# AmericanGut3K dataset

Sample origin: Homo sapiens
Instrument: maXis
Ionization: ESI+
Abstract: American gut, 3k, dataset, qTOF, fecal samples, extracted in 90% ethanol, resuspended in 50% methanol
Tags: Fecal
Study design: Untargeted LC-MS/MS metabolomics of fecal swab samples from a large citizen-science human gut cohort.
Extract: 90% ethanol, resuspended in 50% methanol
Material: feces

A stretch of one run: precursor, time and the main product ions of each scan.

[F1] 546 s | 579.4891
87.0449,26
95.0875,20
109.1030,23
111.1140,18
123.1183,16
127.0740,17
131.0678,15
133.1016,29
141.0874,17
175.1344,35
231.2121,27
263.2317,18
281.2452,17
297.2916,20
323.3044,15
525.4747,15
543.4772,24
559.4656,62
561.4926,100
562.4814,36
576.4631,15
577.4942,42

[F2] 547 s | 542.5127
118.0919,8
162.0475,6
177.1673,6
232.2023,6
237.2473,7
252.2661,9
268.2620,7
270.2791,14
282.2859,6
288.2901,8
337.3434,6
351.0252,7
399.2171,6
506.4957,7
507.4794,6
522.4088,12
523.4668,11
524.3203,6
524.4973,25
525.5131,28
540.4044,50
542.5104,100

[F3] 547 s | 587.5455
87.0454,6
99.0792,13
150.0790,6
173.1391,8
173.1607,6
186.1273,7
207.1290,6
233.1419,6
251.1973,6
272.8387,6
274.9310,7
293.1733,8
311.9499,6
401.2717,10
475.1970,13
518.0786,6
531.2416,6
572.5296,10
585.4642,30
585.8853,6
585.9316,7
587.5454,100

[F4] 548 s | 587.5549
87.0452,15
99.0800,7
115.1119,12
117.0928,8
119.0858,9
146.1265,7
173.1144,8
182.9792,8
189.1273,7
197.1493,8
255.2371,8
261.1838,11
331.1544,8
411.9781,7
482.3593,7
558.0151,11
568.4376,7
569.5046,8
583.4526,7
585.4144,14
585.4629,15
587.5475,100

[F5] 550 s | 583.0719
87.0414,26
103.0737,11
117.0881,23
126.1053,12
175.1367,36
186.1232,25
189.1662,12
251.1844,12
267.1795,19
273.1869,15
282.2813,15
291.2186,13
323.3036,13
325.2978,13
331.2332,18
371.2294,12
558.0119,13
580.3959,100
580.5344,12
580.8935,53
581.2659,13
581.3909,52

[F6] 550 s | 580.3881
81.0314,14
87.0427,16
115.0699,11
117.0914,26
157.1015,10
175.1330,25
186.1293,16
215.1494,14
227.1976,15
233.1716,9
244.1712,16
263.2432,10
296.2685,10
559.4761,25
560.4689,10
561.4853,23
562.4942,12
577.4111,13
578.3807,10
578.4326,11
578.4921,12
580.3904,100

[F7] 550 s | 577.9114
95.0850,22
99.0789,19
117.0893,100
118.0923,15
175.1355,45
186.1228,25
189.1071,16
215.1528,17
228.2030,20
233.1756,33
244.1666,15
255.2310,48
279.2334,15
282.2793,20
293.2434,15
323.3015,15
375.3322,15
559.4788,26
561.4905,22
575.3607,23
575.5219,29
577.9095,15

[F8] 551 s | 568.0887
117.0917,10
146.1115,5
175.1327,7
281.2944,16
282.2799,68
283.2844,17
299.3071,15
300.3088,5
309.3268,10
310.3112,100
311.3129,19
327.3365,18
565.5658,71
566.5696,32

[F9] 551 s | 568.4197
115.0755,4
117.0906,20
146.1110,6
175.1362,8
281.2937,17
282.2818,91
283.2849,16
299.3069,19
300.3074,8
309.3243,17
310.3106,100
311.3177,21
327.3374,19
565.5658,62
566.5688,38

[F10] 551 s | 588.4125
81.0294,55
99.0847,30
115.0732,56
117.0713,27
117.0931,92
123.1152,26
154.1200,27
177.1337,27
186.1255,100
197.1209,35
232.1983,31
273.1855,26
302.2235,41
310.3229,33
331.2298,28
458.7994,29
482.3651,29
545.3732,40
558.0131,60
574.3976,53
585.4580,32
586.0497,49

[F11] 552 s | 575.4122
79.0513,12
101.0926,19
115.0762,22
117.0910,100
118.0947,32
166.1263,15
175.1329,83
186.1254,60
204.1526,39
215.1405,44
216.1466,20
233.1748,71
244.1696,26
291.2258,26
292.2194,18
310.3118,16
412.6823,17
536.4987,16
554.5270,16
557.4937,15
558.4510,14
573.3599,42

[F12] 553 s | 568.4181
87.0435,10
99.0797,5
117.0918,21
175.1342,29
233.1776,15
281.2987,18
282.2805,100
283.2820,28
291.2168,4
299.3080,25
300.3092,5
309.3295,21
310.3122,95
311.3158,37
327.3394,18
328.3387,4
565.3466,5
565.5664,86
566.5705,50

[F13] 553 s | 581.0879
81.0291,52
115.0734,57
117.0906,89
133.1006,43
175.1322,70
176.1343,33
186.1104,42
215.1424,52
233.1733,60
244.1645,39
255.2313,44
279.2352,33
283.2615,48
291.2223,36
302.2109,70
311.2209,36
367.3539,100
368.3649,94
487.8611,36
561.4691,42
562.5092,33
563.5032,38

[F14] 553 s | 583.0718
81.0297,50
117.0907,100
175.1357,78
176.1404,23
186.1212,25
190.1055,18
204.1592,18
215.1487,53
228.8172,18
231.1627,21
244.1655,21
273.1897,20
282.2768,24
284.2763,21
301.2856,29
302.2164,22
368.3683,19
544.4861,18
545.5065,28
558.0330,20
562.4868,22
580.8919,19

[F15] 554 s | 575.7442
81.0304,21
99.0818,19
108.0880,24
117.0915,100
118.0925,13
157.0997,12
166.1283,12
175.1324,61
176.1324,14
186.1226,47
215.1451,38
233.1762,23
244.1664,21
255.1556,11
291.2177,24
367.3580,20
554.4938,14
555.5201,12
559.4687,11
572.5239,11
573.3688,10
573.5285,22

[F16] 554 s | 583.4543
117.0907,28
150.9841,4
158.1088,3
175.1346,4
186.1258,9
204.1503,3
215.1463,9
233.1763,7
244.1668,9
267.1794,3
273.1826,7
302.2114,6
313.1889,4
467.3216,3
527.4850,4
554.8721,4
580.3790,5
580.5379,7
580.9061,4
581.3926,4
581.4357,6
583.4537,100

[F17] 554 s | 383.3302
87.0415,8
97.0626,6
109.1024,4
130.1199,9
135.1122,4
137.0950,4
149.1027,5
151.1445,9
152.0315,4
162.1063,4
171.1371,5
175.1150,4
177.1633,5
215.1170,5
247.2429,6
251.2310,7
323.3239,5
335.2675,5
338.3356,5
381.2555,5
381.3268,9
383.3331,100

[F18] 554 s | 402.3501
83.0830,6
89.0607,7
97.1013,7
109.0655,11
123.1207,6
136.0512,6
137.0605,34
150.0684,11
151.0765,5
162.9081,5
163.1525,5
175.0763,6
177.0882,41
178.0960,5
203.1494,7
207.0386,6
260.2102,5
283.1558,5
395.7267,6
400.2536,5
400.2917,4
402.3538,100

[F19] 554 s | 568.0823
117.0915,18
118.0923,5
175.1324,14
233.1748,14
281.2916,13
282.2790,100
283.2816,18
291.2256,4
299.3036,17
309.3312,22
310.3116,92
311.3145,20
327.3336,11
328.3388,7
565.5665,87
566.5714,59

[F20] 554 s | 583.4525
81.0320,5
83.0838,4
115.0743,8
117.0915,26
133.0879,4
146.0807,5
175.1308,5
186.1247,12
215.1444,9
233.1741,9
244.1680,7
267.1769,4
273.1818,7
291.2139,4
371.2412,5
545.4960,5
562.4992,5
580.3840,4
581.4413,91
581.5348,5
583.4537,100

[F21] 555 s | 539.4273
83.0864,4
87.0433,11
95.0850,3
137.0876,4
144.0442,5
153.1303,4
175.1345,4
190.9263,3
191.0592,4
192.0571,3
237.2226,6
254.2434,4
281.2998,5
282.2770,27
283.2863,9
386.3806,3
518.5073,4
524.4972,5
525.3535,4
537.2519,6
537.5437,14
539.4258,100

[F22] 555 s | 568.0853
87.0416,5
117.0918,28
175.1324,14
233.1758,8
281.2955,15
282.2794,100
283.2829,12
284.2887,5
299.3081,12
300.3076,6
309.3282,14
310.3105,70
311.3135,20
327.3380,20
565.5662,70
566.5735,41

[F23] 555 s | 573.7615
99.0829,16
117.0917,100
146.1145,31
147.1187,16
175.1318,61
186.1254,82
215.1483,44
227.2030,63
233.1739,58
244.1622,35
256.1606,16
270.7177,15
273.1758,17
282.2748,14
291.2227,16
299.2593,20
367.3560,15
389.2569,16
407.3093,14
505.3184,15
554.5142,14
570.4198,14

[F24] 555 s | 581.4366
81.0314,2
99.0787,1
101.0960,1
115.0767,2
117.0898,10
135.1201,2
175.1319,2
186.1255,4
215.1467,4
233.1722,3
247.8388,2
263.2381,2
279.2273,1
311.2939,1
367.3496,3
371.2455,2
380.2499,1
545.4930,1
561.4805,2
562.4830,2
579.4972,2
581.4393,100

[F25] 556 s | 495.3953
87.0425,12
98.9840,100
116.9949,22
117.0914,4
187.0361,4
218.1753,4
227.1960,4
242.2851,5
256.2214,4
267.1722,15
274.1415,6
284.8135,4
328.3226,5
403.8175,5
429.0849,7
435.3547,27
436.3652,7
441.2056,5
457.3310,7
493.4863,6
493.5509,8
495.4008,16

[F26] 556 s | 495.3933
98.9833,100
116.9911,10
121.0643,4
123.1176,5
143.0909,5
175.1355,5
251.0418,5
267.1782,29
285.1530,5
335.1347,4
422.2739,5
435.3636,9
436.3643,16
453.3334,4
455.9214,5
457.2978,4
457.3401,8
466.3334,4
492.5283,4

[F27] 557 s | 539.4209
106.0370,8
125.0941,11
128.9106,7
157.1069,7
174.0496,6
184.0907,8
191.0587,14
192.0719,8
200.1279,8
223.0696,8
250.2239,8
276.1552,9
279.2012,6
281.2917,15
282.2788,56
283.2854,16
299.0623,8
518.5165,6
532.6860,6
536.3632,7
537.5449,28
539.4268,100

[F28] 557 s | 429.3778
123.0906,9
151.0799,10
159.1223,10
161.0613,18
163.0707,8
163.1443,11
165.0544,13
165.0917,39
167.0715,12
168.0733,10
177.0886,8
191.0811,9
191.1094,18
205.1212,12
217.1521,9
221.1139,8
247.1686,10
336.3292,8
413.3487,8
427.2988,75
427.4175,12
429.3725,100

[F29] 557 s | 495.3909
98.9833,100
116.9930,9
117.0935,5
267.1706,15
268.1826,4
339.2282,4
435.3622,15
453.3368,6

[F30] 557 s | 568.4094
89.0571,5
95.0875,4
115.0756,6
117.0901,22
146.1129,4
175.1331,26
227.1985,5
233.1747,8
236.2374,4
281.2950,13
282.2801,79
283.2835,24
299.3076,20
309.3270,13
310.3111,100
311.3209,20
327.3387,27
328.3463,6
565.4895,4
565.5648,87
566.5740,52
568.4055,4

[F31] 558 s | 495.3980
87.0443,8
98.9830,100
116.9948,10
187.0423,5
215.2175,5
228.2255,5
264.2624,5
267.1763,10
268.1738,8
415.2270,7
435.3691,10
436.3629,9
457.3399,9
485.3643,6
493.2401,6
495.4026,13

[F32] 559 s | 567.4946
99.0795,5
117.0877,8
137.1080,4
146.1146,4
175.1311,12
204.1552,14
227.2050,4
233.1741,6
281.2970,20
282.2794,100
283.2841,12
299.3029,13
300.3140,9
309.3321,5
310.3101,71
311.3151,32
312.3157,6
327.3361,14
550.5157,4
565.2822,5
565.5704,69
567.4878,9

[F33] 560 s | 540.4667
90.0521,10
112.1181,8
184.9307,7
223.2099,8
238.2535,10
241.1714,8
269.2772,9
274.1613,10
281.2969,13
282.2773,100
283.2769,14
298.2449,16
299.2410,34
299.3098,11
311.2970,8
316.2463,26
504.4840,8
537.4126,55
537.5335,30
538.3398,7
538.4171,27
538.5364,33

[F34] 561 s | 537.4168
87.0432,27
98.9792,9
101.0696,19
191.0599,11
198.9066,8
200.9035,9
230.1880,10
253.0354,7
270.2387,8
275.1550,8
279.2328,9
281.2956,18
282.2797,100
283.1610,7
283.2868,13
285.0107,8
298.2463,9
299.3018,16
352.2618,7
416.2360,7
534.3742,9
537.4091,57

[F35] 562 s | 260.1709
90.9764,27
108.0878,30
161.0968,19
162.0539,28
175.0647,100
188.0687,43
189.0752,23
192.0631,30
203.1176,22
228.1314,29

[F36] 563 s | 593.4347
81.0303,10
87.0450,11
99.0831,10
117.0915,100
118.0917,13
146.1113,17
157.1229,9
175.1320,48
186.1227,18
213.1708,9
233.1762,28
273.1892,15
291.2162,16
299.2588,10
310.3072,21
360.7429,9
398.2721,9
501.4220,9
573.3284,9
590.3999,23
590.7335,12
591.3815,19

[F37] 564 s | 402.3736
121.1033,8
140.1075,7
147.1173,10
151.1128,5
157.1005,5
157.1638,5
165.0313,5
175.1502,5
222.1185,5
233.2221,5
287.2902,8
327.2581,6
343.2656,6
366.9991,8
367.3347,6
369.3434,8
374.3492,6
400.1976,6
400.2381,6
400.2727,7
400.3159,12
402.3770,100

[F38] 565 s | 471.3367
98.9752,12
105.0699,7
171.1365,6
229.9728,9
259.2073,10
303.1293,6
307.1096,5
316.1893,6
344.3497,8
353.1646,5
364.2457,8
417.2002,7
423.3380,6
423.4496,10
427.2758,6
427.8088,5
436.3078,6
453.2736,6
468.2628,6
469.3241,6
469.3597,7
471.3332,100

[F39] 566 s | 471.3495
99.1097,73
133.0215,100
134.8843,39
151.0962,80
197.0781,66
299.2594,70
307.1160,41
312.1515,86
420.1500,59
428.3930,43
443.3459,73
469.3909,50

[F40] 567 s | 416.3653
97.0633,3
119.0900,4
121.0992,3
123.0816,4
135.0803,6
150.0669,14
151.0760,66
152.0816,18
165.0948,3
166.0919,3
177.0935,13
178.1033,5
191.1073,14
205.1200,6
219.1383,3
297.1776,3
416.3661,100

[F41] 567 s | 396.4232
134.0940,6
144.1416,15
146.0717,9
151.0912,8
223.1098,9
229.0166,5
261.7627,5
311.1290,5
311.1967,7
354.4207,8
392.3622,6
396.4184,100

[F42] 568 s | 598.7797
81.0307,38
89.0554,18
117.0926,100
146.0841,13
156.0935,12
175.1319,18
186.0988,14
186.1231,53
215.1314,18
233.1599,19
233.1890,14
247.8314,14
284.8700,13
302.2036,15
306.2956,12
313.1998,20
332.2439,22
487.3199,13
524.3878,13
553.5489,13
584.4970,16
596.3895,17

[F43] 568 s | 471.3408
104.9631,12
147.1205,10
171.1383,10
190.8998,9
283.1779,7
290.1241,7
411.3212,5
426.2875,5
451.3861,9
468.4134,4
469.2137,6
469.3708,5
471.3339,100

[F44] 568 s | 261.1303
147.0674,4
161.0557,9
175.0595,18
176.0617,8
188.0700,11
189.0782,7
190.0779,7
201.0565,9
202.1169,7
203.8857,4
231.0283,8
246.0540,7
251.9052,6
261.1297,100

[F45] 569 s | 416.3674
85.0972,3
95.0852,3
119.0894,2
122.0724,4
123.0788,3
150.0668,5
151.0745,37
152.0758,4
163.0773,4
163.1029,3
178.0952,2
181.1632,4
189.0909,3
189.1309,3
191.1082,7
205.1234,6
235.1628,3
247.1607,2
339.1327,3
399.2348,2
414.2951,3
416.3662,100

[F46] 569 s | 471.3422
98.9842,69
135.1144,50
162.9068,52
241.1541,57
255.0962,43
303.1381,79
330.2575,71
350.2747,67
380.3164,71
429.2810,57
443.7818,57
468.3764,88
468.4124,69
469.3051,67
469.3769,43
469.7809,100

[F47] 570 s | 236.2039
117.0696,7
119.0860,6
124.0889,10
133.1030,6
135.1115,7
145.1039,6
147.0810,5
150.1348,8
176.1396,4
181.1445,3
191.1856,6
201.1599,4
203.1813,4
223.1624,5
236.2000,100

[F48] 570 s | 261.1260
118.0656,13
128.0455,15
147.0622,13
159.0682,23
163.0580,16
172.0758,19
175.0606,100
181.1010,21
188.0650,11
189.0775,31
203.1805,15
220.1986,14
231.0236,11
233.0561,12
233.9030,16
246.2015,13
247.0503,13
259.1973,29

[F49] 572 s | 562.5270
124.0894,19
132.1002,10
261.2595,16
262.2507,10
263.2499,18
264.2679,91
265.2728,21
281.2904,17
282.2800,100
309.3211,17
310.3111,60
311.2145,10
311.3186,17
327.3473,27
371.2297,10
469.3027,18
516.7034,17
544.5098,74
545.5143,17
559.3826,50
559.5115,14
560.3821,65

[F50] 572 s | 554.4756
87.0432,75
97.0931,20
99.0836,18
237.2226,30
252.2668,21
264.2673,51
265.2708,17
282.2787,40
312.2506,87
326.2731,49
330.2612,28
344.2742,19
518.4949,24
520.5148,17
521.5129,21
535.7639,16
536.5047,100
537.5106,20
538.5143,57
539.5287,45
552.4114,22
552.5164,19

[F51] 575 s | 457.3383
121.0150,3
121.0988,4
239.1669,2
252.2361,3
289.1612,6
290.9622,2
311.3003,3
341.1142,3
346.0597,6
347.3088,2
412.2749,5
446.2741,3
454.3392,3
454.4879,3
454.9997,4
455.2911,3
455.3264,5
455.3651,3
457.3427,100

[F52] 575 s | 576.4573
147.8749,10
233.1636,8
240.9937,8
243.0750,8
261.1715,10
282.2870,11
301.2852,11
324.2904,8
359.2408,10
365.1636,8
371.2317,8
420.2029,8
518.4652,10
519.4149,8
527.2988,9
531.3079,8
546.3202,10
573.3718,13
573.4371,12
574.3597,30
574.9370,8
576.4651,100

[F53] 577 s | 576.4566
81.0304,7
87.0465,7
95.0868,6
117.0889,7
123.0785,5
165.0967,7
165.1225,5
181.1385,8
206.1449,12
222.0925,6
226.8801,7
243.0078,10
267.1582,7
283.2688,6
318.1855,7
334.2425,7
532.7513,9
555.5547,6
573.3630,12
573.4944,8
574.3668,11
576.4602,100

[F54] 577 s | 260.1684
130.0697,36
147.0670,25
170.8233,24
173.0813,21
175.0616,100
175.2112,15
184.0567,23
186.0945,23
188.0676,22
231.0278,31

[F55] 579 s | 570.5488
83.0893,7
85.1029,6
95.0867,9
123.1174,7
201.1268,6
212.0398,6
216.1827,6
227.2054,9
240.1828,6
254.2873,13
266.2878,13
267.2919,10
276.1611,5
284.3023,11
452.2570,7
534.5451,9
535.5202,9
552.5333,62
553.4897,7
553.5450,9
555.4762,9
570.5471,100

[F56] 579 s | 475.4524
96.0896,5
98.9635,9
98.9837,100
99.1137,7
100.9771,5
113.1309,5
116.9936,14
124.1003,5
160.1599,6
185.0681,6
267.1705,20
268.1746,5
268.2379,5
427.2986,5
435.2429,5
435.3569,26
436.3650,9
457.2393,5
473.3127,22
473.3740,7
473.5035,5
475.4457,10

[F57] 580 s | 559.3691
87.0430,34
122.0709,19
124.0660,18
124.0857,100
126.0760,19
128.1351,18
133.1025,25
223.1674,18
225.0374,18
291.2178,18
320.3425,20
361.3109,23
371.7530,18
372.1709,26
395.2774,21
497.4031,17
515.3133,30
534.3380,17
541.3971,18
557.3615,40
557.3914,36
557.4642,23

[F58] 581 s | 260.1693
95.0842,14
144.0419,16
146.0590,17
147.0652,22
157.1019,26
172.0782,17
175.0635,100
200.1101,19
204.0259,21
213.1067,23
219.1294,25
224.1718,21
230.1218,15
246.0533,18

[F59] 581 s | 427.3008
119.0930,8
149.0938,8
165.0915,23
173.1014,9
187.1540,7
205.1214,5
238.1583,6
425.1671,4
425.2195,6
427.3041,100

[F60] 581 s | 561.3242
124.0875,28
125.0897,17
169.1221,9
197.1544,7
237.1878,9
255.2259,7
282.2829,9
283.2785,7
284.3008,9
299.3105,9
310.3133,16
399.2360,9
492.2666,7
515.3102,17
515.3442,7
516.3111,10
548.3151,8
558.8945,7
559.3817,100
559.4803,10
559.5056,10
561.3255,86

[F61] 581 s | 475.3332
91.0397,6
98.9839,100
100.9875,6
116.9940,9
132.9945,7
142.9545,8
221.1329,7
239.2456,7
267.1703,14
268.1780,7
307.1241,11
311.1320,6
313.2761,5
341.2663,8
355.2141,7
418.2288,5
435.3200,7
435.3539,22
436.3714,9
437.2286,6
472.3359,25
473.3111,30

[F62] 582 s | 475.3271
95.0828,4
98.9831,100
109.1018,7
116.9982,15
136.0403,8
152.1515,6
175.1338,7
195.2039,6
240.2448,7
251.0466,6
267.1738,19
313.2680,8
315.0861,9
435.1207,5
435.3568,30
443.2666,10
457.3408,10
458.4423,5
459.2754,6
472.3429,15
473.2661,29
473.3190,39

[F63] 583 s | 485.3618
119.0013,9
155.1040,5
164.0598,4
214.8813,4
219.1263,4
274.1422,5
291.2146,3
321.2775,3
427.1467,4
443.2390,6
467.3726,7
474.6569,4
482.2575,8
482.4136,4
483.3085,7
483.3593,3
483.5411,4
485.3564,100
